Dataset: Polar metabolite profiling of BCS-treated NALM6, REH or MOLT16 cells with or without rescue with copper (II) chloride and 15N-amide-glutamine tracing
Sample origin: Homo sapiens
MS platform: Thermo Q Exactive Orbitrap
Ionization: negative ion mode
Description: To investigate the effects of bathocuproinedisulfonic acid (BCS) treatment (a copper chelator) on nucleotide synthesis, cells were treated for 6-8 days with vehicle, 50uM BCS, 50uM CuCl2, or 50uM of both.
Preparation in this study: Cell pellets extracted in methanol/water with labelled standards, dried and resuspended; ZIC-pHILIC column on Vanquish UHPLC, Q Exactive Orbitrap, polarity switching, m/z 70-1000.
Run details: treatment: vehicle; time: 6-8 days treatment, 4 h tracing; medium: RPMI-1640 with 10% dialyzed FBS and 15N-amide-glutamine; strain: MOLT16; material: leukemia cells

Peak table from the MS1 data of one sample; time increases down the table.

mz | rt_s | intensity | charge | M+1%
189.042 | 497 | 4.6e5 | - | -
487.041 | 497 | 3.8e5 | 1 | 37
354.068 | 497 | 3.6e5 | - | -
106.997 | 497 | 3.3e5 | - | -
275.003 | 497 | 2.9e5 | - | -
185.970 | 497 | 2.5e5 | - | -
264.062 | 497 | 2.4e5 | - | -
282.061 | 497 | 2.3e5 | - | -
428.095 | 497 | 1.9e5 | - | -
342.980 | 497 | 1.6e5 | - | -
244.047 | 497 | 1.6e5 | - | -
325.024 | 497 | 1.5e5 | - | -
375.058 | 497 | 1.5e5 | - | -
355.071 | 497 | 1.5e5 | - | -
233.049 | 497 | 1.5e5 | - | -
529.998 | 497 | 1.4e5 | - | -
323.008 | 498 | 3.6e5 | - | -
329.073 | 499 | 1.3e6 | - | -
321.045 | 499 | 1.1e6 | - | -
101.005 | 499 | 5.5e5 | - | -
418.996 | 499 | 5.2e5 | - | -
295.013 | 499 | 4.0e5 | - | -
166.055 | 499 | 3.7e5 | - | -
351.055 | 499 | 3.5e5 | - | -
459.045 | 499 | 3.1e5 | 1 | 14
215.068 | 499 | 3.1e5 | - | -
204.016 | 499 | 2.5e5 | - | -
138.970 | 499 | 2.1e5 | - | -
85.010 | 499 | 2.0e5 | - | -
405.008 | 499 | 1.8e5 | - | -
489.057 | 499 | 1.3e5 | - | -
279.041 | 500 | 3.6e5 | - | -
318.987 | 500 | 2.9e5 | - | -
291.084 | 500 | 2.1e6 | 1 | 9
355.053 | 500 | 1.9e6 | - | -
117.021 | 500 | 1.9e6 | - | -
299.062 | 500 | 1.6e6 | - | -
313.024 | 500 | 1.6e6 | 1 | 9
293.050 | 500 | 5.7e5 | - | -
157.013 | 500 | 5.0e5 | - | -
449.075 | 500 | 3.1e5 | - | -
367.988 | 500 | 2.7e5 | - | -
394.009 | 500 | 2.3e5 | - | -
401.085 | 500 | 2.0e5 | - | -
357.068 | 500 | 2.0e5 | - | -
129.032 | 500 | 1.9e5 | - | -
310.057 | 500 | 1.8e5 | - | -
331.079 | 500 | 1.7e5 | - | -
220.984 | 500 | 1.7e5 | - | -
263.058 | 502 | 2.5e6 | - | -
134.991 | 502 | 1.2e6 | - | -
366.997 | 502 | 9.4e5 | - | -
160.993 | 502 | 6.2e5 | - | -
307.067 | 502 | 4.0e5 | - | -
203.038 | 502 | 3.1e5 | - | -
155.001 | 502 | 3.0e5 | - | -
307.034 | 502 | 2.8e5 | - | -
391.002 | 502 | 2.7e5 | 1 | 41
249.043 | 502 | 2.5e5 | - | -
247.027 | 502 | 2.5e5 | - | -
373.062 | 502 | 1.9e5 | - | -
324.099 | 502 | 1.7e5 | - | -
513.025 | 502 | 1.5e5 | - | -
306.909 | 503 | 1.7e5 | - | -
664.119 | 503 | 1.7e5 | 1 | 24
88.041 | 503 | 2.2e6 | - | -
87.009 | 503 | 1.9e6 | - | -
271.068 | 503 | 7.6e5 | - | -
325.059 | 503 | 3.0e5 | - | -
273.074 | 503 | 2.9e5 | - | -
161.028 | 503 | 2.0e5 | - | -
185.988 | 503 | 1.9e5 | - | -
239.005 | 504 | 2.9e5 | - | -
326.073 | 504 | 2.6e5 | - | -
357.058 | 504 | 2.3e5 | - | -
461.106 | 504 | 2.3e5 | - | -
126.021 | 504 | 2.2e5 | - | -
217.036 | 504 | 1.9e5 | - | -
405.085 | 504 | 1.5e5 | - | -
343.052 | 506 | 2.5e5 | - | -
259.058 | 506 | 2.0e5 | - | -
353.054 | 506 | 9.2e5 | 1 | 19
311.063 | 506 | 4.8e5 | - | -
333.063 | 506 | 3.1e5 | - | -
228.001 | 506 | 2.8e5 | - | -
141.021 | 506 | 2.7e5 | - | -
217.049 | 506 | 2.4e5 | - | -
247.995 | 506 | 2.3e5 | - | -
352.070 | 506 | 1.9e5 | - | -
318.064 | 506 | 1.8e5 | - | -
96.978 | 506 | 1.8e5 | - | -
124.990 | 506 | 1.8e5 | - | -
315.058 | 506 | 1.6e5 | - | -
317.071 | 506 | 1.5e5 | - | -
421.081 | 506 | 1.5e5 | - | -
391.070 | 506 | 1.5e5 | - | -
261.073 | 507 | 2.8e5 | - | -
348.058 | 507 | 1.0e6 | - | -
350.054 | 507 | 5.5e5 | - | -
100.041 | 507 | 4.6e5 | - | -
